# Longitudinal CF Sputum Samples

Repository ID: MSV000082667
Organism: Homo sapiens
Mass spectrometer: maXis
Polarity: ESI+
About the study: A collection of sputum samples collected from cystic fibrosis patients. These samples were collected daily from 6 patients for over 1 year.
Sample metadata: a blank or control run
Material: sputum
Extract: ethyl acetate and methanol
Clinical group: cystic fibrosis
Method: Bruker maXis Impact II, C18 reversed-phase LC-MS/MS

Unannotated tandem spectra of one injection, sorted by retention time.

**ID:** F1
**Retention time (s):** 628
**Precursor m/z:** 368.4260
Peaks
368.423  100 | 311.179  7 | 289.126  5 | 269.129  9 | 199.041  5 | 173.010  6
164.084  7 | 129.052  6 | 121.062  7 | 101.070  7
$$$$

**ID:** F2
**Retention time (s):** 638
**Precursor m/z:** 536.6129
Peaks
536.609  100 | 533.438  8 | 299.300  9 | 283.296  7 | 282.280  14 | 253.123  8
249.143  7 | 193.084  7 | 153.077  8 | 134.076  7
$$$$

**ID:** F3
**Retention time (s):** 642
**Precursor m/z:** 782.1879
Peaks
782.188  100 | 432.089  12 | 373.100  18 | 361.022  15 | 359.068  20 | 358.069  17
357.069  27 | 356.066  18 | 355.068  30 | 301.060  15
$$$$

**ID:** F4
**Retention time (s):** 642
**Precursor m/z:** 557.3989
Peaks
557.394  100 | 538.852  10 | 393.294  10 | 293.132  9 | 209.021  10 | 181.089  11
149.132  10 | 133.088  9 | 132.986  10 | 124.119  9
$$$$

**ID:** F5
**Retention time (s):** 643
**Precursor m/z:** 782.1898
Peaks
782.183  100 | 431.088  23 | 360.028  21 | 359.059  17 | 357.067  57 | 356.074  20
355.071  40 | 301.057  20 | 299.062  35 | 223.066  15
$$$$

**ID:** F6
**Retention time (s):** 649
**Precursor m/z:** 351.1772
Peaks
270.061  21 | 269.065  11 | 268.062  100 | 251.034  12 | 245.043  10 | 229.019  22
228.020  27 | 227.034  12 | 198.987  8 | 186.994  8
$$$$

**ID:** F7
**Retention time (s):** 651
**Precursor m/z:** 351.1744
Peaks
270.060  24 | 268.060  100 | 231.015  16 | 230.015  23 | 229.013  26 | 228.017  52
206.018  17 | 186.992  19 | 144.982  14 | 121.967  14
$$$$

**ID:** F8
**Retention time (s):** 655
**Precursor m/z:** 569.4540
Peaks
569.454  100 | 323.110  8 | 245.037  7 | 236.042  6 | 227.018  7 | 184.892  6
171.019  8 | 153.000  6 | 121.013  8 | 109.101  7
$$$$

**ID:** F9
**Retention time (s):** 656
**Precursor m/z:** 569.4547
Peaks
569.453  100 | 566.761  8 | 327.338  9 | 225.044  9 | 189.062  7 | 173.008  8
172.016  14 | 171.956  8 | 171.014  10 | 90.984  8
$$$$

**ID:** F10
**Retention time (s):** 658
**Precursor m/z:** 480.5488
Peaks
480.545  100 | 477.538  8 | 310.309  7 | 309.090  7 | 256.295  8 | 240.990  10
207.031  7 | 181.083  7 | 153.048  8 | 148.089  8
$$$$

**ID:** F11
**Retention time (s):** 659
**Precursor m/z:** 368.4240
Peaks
368.423  100 | 324.325  10 | 263.122  6 | 253.130  7 | 237.101  5 | 216.016  5
184.976  5 | 149.079  6 | 123.041  8 | 97.102  8
$$$$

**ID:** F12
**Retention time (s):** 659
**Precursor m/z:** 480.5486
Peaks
480.548  100 | 351.180  8 | 268.079  10 | 256.276  9 | 222.907  8 | 209.108  8
196.076  11 | 194.021  10 | 123.042  12 | 109.100  11
$$$$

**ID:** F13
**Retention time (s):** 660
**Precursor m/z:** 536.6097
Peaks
536.611  100 | 508.532  9 | 394.301  16 | 352.147  9 | 332.125  11 | 284.329  14
282.278  10 | 207.098  8 | 123.041  8 | 95.086  10
$$$$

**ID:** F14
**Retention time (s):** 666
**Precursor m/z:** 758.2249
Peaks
503.110  50 | 430.090  28 | 429.089  48 | 415.036  36 | 360.030  28 | 359.034  37
355.069  34 | 299.063  100 | 281.051  30 | 239.093  34
$$$$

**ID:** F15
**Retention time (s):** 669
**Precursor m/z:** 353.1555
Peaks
270.059  100 | 254.143  14 | 245.072  13 | 231.010  18 | 230.020  14 | 229.037  13
229.014  12 | 212.009  22 | 188.994  16 | 148.974  14
$$$$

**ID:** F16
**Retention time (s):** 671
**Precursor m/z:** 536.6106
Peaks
536.610  100 | 534.597  11 | 479.455  8 | 389.171  8 | 335.067  8 | 313.069  10
300.094  8 | 282.286  21 | 267.122  9 | 161.018  8
$$$$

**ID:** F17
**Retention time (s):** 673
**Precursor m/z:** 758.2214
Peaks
429.086  26 | 415.038  42 | 359.033  44 | 355.070  36 | 300.061  26 | 299.062  100
281.053  34 | 239.094  48 | 225.044  31 | 167.054  24
$$$$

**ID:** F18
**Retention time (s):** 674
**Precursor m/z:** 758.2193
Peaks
429.085  32 | 415.034  43 | 360.031  27 | 359.028  68 | 355.069  46 | 299.061  100
281.052  24 | 239.094  49 | 225.043  26 | 167.056  27
$$$$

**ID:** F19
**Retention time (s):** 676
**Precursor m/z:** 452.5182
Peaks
452.521  100 | 450.517  10 | 449.281  8 | 323.044  8 | 231.167  8 | 228.264  15
226.901  7 | 200.071  8 | 173.052  7 | 132.995  7
$$$$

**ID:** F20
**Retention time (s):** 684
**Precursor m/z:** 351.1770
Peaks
270.055  11 | 268.060  100 | 231.012  13 | 230.016  28 | 229.021  15 | 228.018  27
227.036  17 | 204.017  18 | 186.991  17 | 121.967  12
$$$$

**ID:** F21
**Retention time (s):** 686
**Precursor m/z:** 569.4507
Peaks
569.453  100 | 367.185  15 | 282.278  6 | 254.146  9 | 227.017  11 | 223.119  6
216.917  7 | 173.019  7 | 171.015  21 | 133.017  8
$$$$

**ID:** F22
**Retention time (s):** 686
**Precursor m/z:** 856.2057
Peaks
856.204  100 | 431.082  20 | 430.088  22 | 373.100  40 | 372.105  39 | 361.022  26
357.074  36 | 356.075  34 | 355.069  39 | 223.061  24
$$$$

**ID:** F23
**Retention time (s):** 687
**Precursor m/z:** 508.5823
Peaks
508.582  100 | 505.348  7 | 338.136  6 | 299.108  6 | 286.826  6 | 285.334  7
284.349  6 | 277.143  5 | 95.083  10 | 90.971  5
$$$$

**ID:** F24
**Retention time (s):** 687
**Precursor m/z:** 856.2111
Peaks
856.207  100 | 853.568  19 | 448.111  17 | 373.110  19 | 371.100  27 | 361.023  15
357.069  33 | 356.072  19 | 355.066  28 | 239.093  15
$$$$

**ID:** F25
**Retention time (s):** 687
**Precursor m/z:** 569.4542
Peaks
569.451  100 | 529.366  10 | 509.198  9 | 256.054  10 | 229.007  9 | 227.028  17
225.048  17 | 211.033  27 | 195.096  13 | 137.009  9
$$$$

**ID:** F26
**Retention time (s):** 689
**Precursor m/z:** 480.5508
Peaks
480.551  100 | 322.020  10 | 256.299  15 | 255.135  10 | 221.112  15 | 211.082  9
208.107  9 | 177.161  9 | 173.012  11 | 133.102  11
$$$$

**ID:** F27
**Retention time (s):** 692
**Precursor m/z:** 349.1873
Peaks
270.064  11 | 268.062  100 | 245.046  17 | 244.051  10 | 229.013  43 | 228.019  24
210.009  19 | 196.990  10 | 186.993  10 | 121.964  14
$$$$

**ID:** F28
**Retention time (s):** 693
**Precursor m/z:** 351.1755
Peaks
270.059  40 | 268.060  100 | 251.033  16 | 231.013  24 | 230.020  31 | 229.017  35
228.020  53 | 227.034  30 | 210.007  16 | 186.992  16
$$$$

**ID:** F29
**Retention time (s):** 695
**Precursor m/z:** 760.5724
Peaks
760.570  100 | 648.442  30 | 631.434  45 | 630.435  93 | 518.309  49 | 503.108  18
415.030  20 | 406.206  19 | 299.055  21 | 117.090  22
$$$$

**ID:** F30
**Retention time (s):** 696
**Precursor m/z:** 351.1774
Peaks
270.057  53 | 268.061  100 | 231.012  25 | 230.018  20 | 229.014  53 | 228.019  37
227.036  39 | 211.003  16 | 210.011  14 | 186.992  23
$$$$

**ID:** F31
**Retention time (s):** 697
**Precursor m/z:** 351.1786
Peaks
270.058  38 | 268.062  100 | 251.033  17 | 245.043  17 | 231.010  17 | 229.014  28
228.020  36 | 227.035  20 | 204.017  21 | 186.990  16
$$$$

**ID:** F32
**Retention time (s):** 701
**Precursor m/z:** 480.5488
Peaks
480.554  100 | 478.536  11 | 478.434  7 | 424.282  6 | 407.196  6 | 347.151  8
283.167  6 | 226.222  7 | 147.005  8 | 121.069  6
$$$$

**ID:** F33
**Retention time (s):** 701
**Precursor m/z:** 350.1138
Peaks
270.061  44 | 268.061  100 | 253.035  21 | 231.017  25 | 230.020  25 | 229.016  19
228.018  62 | 210.011  32 | 204.019  20 | 186.992  24
$$$$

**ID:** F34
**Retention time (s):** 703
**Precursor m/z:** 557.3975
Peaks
557.394  100 | 555.452  11 | 231.009  10 | 227.019  10 | 219.018  9 | 208.029  8
191.067  8 | 186.992  10 | 164.078  10 | 123.040  9
$$$$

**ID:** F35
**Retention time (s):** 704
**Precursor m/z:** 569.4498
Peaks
569.450  100 | 339.230  13 | 227.021  17 | 211.026  16 | 207.072  13 | 197.080  12
171.016  20 | 155.018  13 | 153.085  11 | 113.068  11
$$$$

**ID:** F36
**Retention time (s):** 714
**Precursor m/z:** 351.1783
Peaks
270.060  42 | 269.065  18 | 268.061  100 | 230.021  24 | 229.014  31 | 228.019  39
227.033  31 | 210.012  22 | 196.990  24 | 186.995  32
$$$$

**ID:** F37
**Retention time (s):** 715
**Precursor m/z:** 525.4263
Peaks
525.426  62 | 510.398  9 | 509.407  22 | 508.416  39 | 507.416  100 | 439.320  13
272.135  6 | 271.129  17 | 171.016  6 | 155.017  3
$$$$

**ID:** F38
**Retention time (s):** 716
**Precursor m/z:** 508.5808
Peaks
508.579  100 | 506.564  5 | 406.127  6 | 405.228  6 | 336.801  6 | 256.300  6
248.166  6 | 215.897  7 | 191.031  10 | 103.013  6
$$$$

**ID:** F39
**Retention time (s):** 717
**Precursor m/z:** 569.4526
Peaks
569.448  100 | 295.151  8 | 284.184  9 | 267.107  8 | 261.151  9 | 255.115  10
251.122  10 | 215.071  9 | 211.021  17 | 171.012  15
$$$$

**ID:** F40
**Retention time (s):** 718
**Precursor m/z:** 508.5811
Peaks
508.580  100 | 469.283  5 | 374.870  6 | 319.796  5 | 282.276  8 | 265.103  5
256.297  7 | 213.105  5 | 176.050  5 | 165.120  5
$$$$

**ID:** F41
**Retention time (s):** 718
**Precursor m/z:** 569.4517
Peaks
569.447  100 | 334.999  7 | 228.996  9 | 227.021  7 | 225.039  20 | 211.025  11
209.078  8 | 181.081  14 | 171.017  10 | 138.010  7
$$$$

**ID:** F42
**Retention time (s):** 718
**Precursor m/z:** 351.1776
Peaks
270.060  29 | 268.061  100 | 245.051  21 | 231.010  23 | 230.016  46 | 229.013  63
228.021  60 | 213.005  27 | 186.991  26 | 121.968  31
$$$$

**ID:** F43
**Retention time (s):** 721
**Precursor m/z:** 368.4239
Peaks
368.425  100 | 331.282  7 | 310.170  6 | 259.120  6 | 235.095  7 | 229.028  6
188.032  7 | 165.086  7 | 127.073  9 | 93.068  11
$$$$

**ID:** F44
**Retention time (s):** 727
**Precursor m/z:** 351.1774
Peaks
270.061  45 | 268.062  100 | 230.018  25 | 229.039  17 | 229.015  16 | 228.022  46
227.033  16 | 210.010  29 | 204.022  16 | 186.992  29
$$$$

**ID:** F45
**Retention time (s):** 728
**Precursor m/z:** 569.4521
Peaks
569.452  100 | 567.506  10 | 293.122  13 | 253.220  9 | 227.022  14 | 226.947  9
223.123  10 | 171.014  14 | 133.085  9 | 121.016  12
$$$$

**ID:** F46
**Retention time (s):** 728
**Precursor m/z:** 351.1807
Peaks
270.059  41 | 268.062  100 | 231.013  16 | 230.018  26 | 229.014  39 | 228.020  23
227.036  22 | 210.012  17 | 188.991  16 | 186.993  19
$$$$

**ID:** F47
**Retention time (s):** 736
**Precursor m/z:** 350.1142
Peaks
270.061  53 | 269.060  24 | 268.061  100 | 251.033  22 | 229.011  25 | 228.021  46
227.034  21 | 210.011  23 | 204.028  15 | 186.993  23
$$$$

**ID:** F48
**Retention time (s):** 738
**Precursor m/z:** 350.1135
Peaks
270.062  38 | 269.070  35 | 268.064  100 | 251.036  32 | 238.016  18 | 229.020  47
228.020  57 | 210.008  18 | 186.991  38 | 121.965  19
$$$$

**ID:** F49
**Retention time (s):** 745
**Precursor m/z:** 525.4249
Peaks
525.424  94 | 511.396  5 | 510.403  7 | 509.406  26 | 508.416  41 | 507.416  100
440.327  3 | 439.313  15 | 271.129  19 | 171.014  4
$$$$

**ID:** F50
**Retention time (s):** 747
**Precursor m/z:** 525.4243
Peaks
525.424  73 | 510.396  9 | 509.399  21 | 508.415  34 | 507.414  100 | 441.316  4
439.316  10 | 271.125  14 | 171.012  4 | 155.015  4
$$$$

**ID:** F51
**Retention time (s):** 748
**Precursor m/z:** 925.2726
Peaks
922.012  56 | 446.122  22 | 445.117  28 | 429.092  62 | 372.104  39 | 371.101  74
356.073  38 | 355.067  100 | 299.063  37 | 297.083  22
$$$$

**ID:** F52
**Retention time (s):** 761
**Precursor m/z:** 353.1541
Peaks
270.062  100 | 268.066  11 | 247.041  13 | 231.013  48 | 230.138  10 | 230.020  26
229.016  14 | 212.012  11 | 188.991  37 | 146.977  10
$$$$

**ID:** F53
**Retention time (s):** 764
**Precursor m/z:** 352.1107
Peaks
270.062  39 | 269.068  18 | 268.061  100 | 231.015  23 | 230.017  15 | 229.017  31
228.019  45 | 227.036  16 | 210.008  24 | 121.966  18
$$$$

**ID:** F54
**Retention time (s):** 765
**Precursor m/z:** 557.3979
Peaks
557.397  100 | 466.420  7 | 377.268  6 | 289.173  6 | 283.268  8 | 279.297  6
237.116  8 | 227.027  12 | 225.043  15 | 190.967  6
$$$$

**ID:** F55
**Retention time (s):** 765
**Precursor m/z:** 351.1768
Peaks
270.058  31 | 269.067  20 | 268.063  100 | 245.045  17 | 231.015  29 | 230.019  20
229.014  61 | 228.018  41 | 227.038  21 | 186.994  28
$$$$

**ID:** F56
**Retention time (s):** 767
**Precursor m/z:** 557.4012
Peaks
557.398  100 | 538.469  9 | 390.246  11 | 357.065  10 | 337.166  11 | 320.952  11
284.988  8 | 173.078  11 | 168.119  9 | 161.021  12
$$$$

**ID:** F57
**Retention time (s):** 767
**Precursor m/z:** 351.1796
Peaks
270.060  65 | 268.063  100 | 253.032  11 | 231.014  20 | 230.019  23 | 229.018  36
228.019  29 | 227.044  21 | 210.011  26 | 204.020  17
$$$$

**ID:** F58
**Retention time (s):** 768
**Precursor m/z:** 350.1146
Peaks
270.058  33 | 268.061  100 | 231.013  17 | 230.017  13 | 229.016  45 | 228.021  55
227.037  21 | 211.003  13 | 210.006  15 | 186.993  14
$$$$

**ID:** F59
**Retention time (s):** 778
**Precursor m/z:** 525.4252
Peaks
525.425  89 | 522.588  3 | 511.398  5 | 510.409  8 | 509.392  19 | 508.418  40
507.414  100 | 439.315  10 | 271.129  22 | 171.021  3
$$$$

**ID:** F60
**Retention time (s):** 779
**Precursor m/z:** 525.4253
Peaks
525.424  84 | 522.598  7 | 510.399  5 | 509.400  25 | 508.416  43 | 507.416  100
440.311  4 | 439.317  10 | 271.130  11 | 171.015  7
$$$$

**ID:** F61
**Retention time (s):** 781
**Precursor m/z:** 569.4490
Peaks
569.450  100 | 551.446  8 | 505.323  7 | 500.979  6 | 415.073  6 | 296.083  7
293.133  7 | 172.019  7 | 171.019  8 | 133.027  7
$$$$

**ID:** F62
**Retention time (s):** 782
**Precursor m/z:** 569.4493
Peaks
569.450  100 | 461.322  11 | 347.249  8 | 283.283  8 | 238.949  8 | 225.044  14
161.133  8 | 141.084  9 | 121.018  8 | 120.987  9
$$$$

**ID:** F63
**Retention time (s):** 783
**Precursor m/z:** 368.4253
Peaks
368.425  100 | 228.028  4 | 222.107  5 | 214.006  4 | 186.996  5 | 151.095  7
137.080  4 | 118.088  6 | 115.076  4 | 111.044  11
$$$$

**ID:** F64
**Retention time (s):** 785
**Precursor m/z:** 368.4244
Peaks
368.421  100 | 324.326  12 | 280.170  11 | 227.130  8 | 215.995  8 | 203.021  8
177.091  11 | 159.119  10 | 134.071  10 | 101.058  7
$$$$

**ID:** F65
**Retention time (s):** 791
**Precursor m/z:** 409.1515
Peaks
309.085  10 | 270.061  43 | 268.062  100 | 245.045  20 | 229.016  20 | 228.043  9
228.020  14 | 227.033  17 | 211.007  10 | 204.020  11
$$$$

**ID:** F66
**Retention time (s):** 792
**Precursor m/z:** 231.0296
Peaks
179.002  5 | 158.972  12 | 150.975  80 | 149.092  12 | 148.977  100 | 148.088  11
132.962  13 | 130.966  21 | 122.076  6 | 109.081  6
$$$$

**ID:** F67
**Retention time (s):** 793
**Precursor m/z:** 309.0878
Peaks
268.058  41 | 231.014  26 | 229.015  34 | 228.905  35 | 228.019  41 | 214.021  19
204.019  100 | 202.029  30 | 188.995  32 | 186.992  48
$$$$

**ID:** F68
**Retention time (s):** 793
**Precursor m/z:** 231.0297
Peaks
189.118  7 | 173.083  9 | 172.086  8 | 150.977  44 | 149.088  7 | 148.976  100
132.966  9 | 130.965  8 | 121.967  10 | 109.076  16
$$$$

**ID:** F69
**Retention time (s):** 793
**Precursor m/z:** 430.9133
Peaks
271.057  20 | 270.056  38 | 269.046  17 | 268.063  100 | 268.024  15 | 245.045  13
229.012  16 | 228.022  13 | 227.034  11 | 90.975  18
$$$$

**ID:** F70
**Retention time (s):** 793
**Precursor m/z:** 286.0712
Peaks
230.035  27 | 214.012  28 | 212.023  15 | 206.016  44 | 205.022  22 | 204.019  100
189.007  53 | 123.077  23 | 121.965  17 | 109.076  16
$$$$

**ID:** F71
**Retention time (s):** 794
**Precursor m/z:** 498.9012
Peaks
400.021  8 | 311.085  8 | 309.084  20 | 278.958  7 | 271.066  7 | 270.061  15
268.062  100 | 227.034  7 | 226.951  15 | 158.965  14
$$$$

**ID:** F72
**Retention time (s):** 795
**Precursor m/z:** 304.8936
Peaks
226.894  100 | 215.901  53 | 208.883  38 | 197.888  24 | 190.872  44 | 188.877  12
179.880  16 | 172.861  75 | 161.870  13 | 143.859  31
$$$$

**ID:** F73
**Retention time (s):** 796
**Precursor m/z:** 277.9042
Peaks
226.894  100 | 224.894  17 | 215.898  28 | 208.883  35 | 197.892  31 | 190.871  52
179.882  20 | 172.862  52 | 145.856  21 | 143.856  20
$$$$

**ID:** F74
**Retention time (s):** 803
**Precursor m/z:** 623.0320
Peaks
623.029  100 | 558.013  25 | 541.001  10 | 540.005  75 | 477.984  35 | 475.988  25
455.989  27 | 413.974  8 | 393.970  26 | 331.948  13
$$$$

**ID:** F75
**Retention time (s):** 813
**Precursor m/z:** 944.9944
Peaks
944.994  100 | 835.695  30 | 833.040  27 | 809.057  34 | 654.668  24 | 484.103  29
329.945  24 | 232.917  24 | 202.977  24 | 190.999  23
$$$$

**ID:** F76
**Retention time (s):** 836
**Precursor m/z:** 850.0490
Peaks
850.054  12 | 808.999  33 | 807.999  100 | 737.674  5 | 717.587  7 | 702.839  5
702.714  6 | 208.975  6 | 196.984  8 | 188.959  9
$$$$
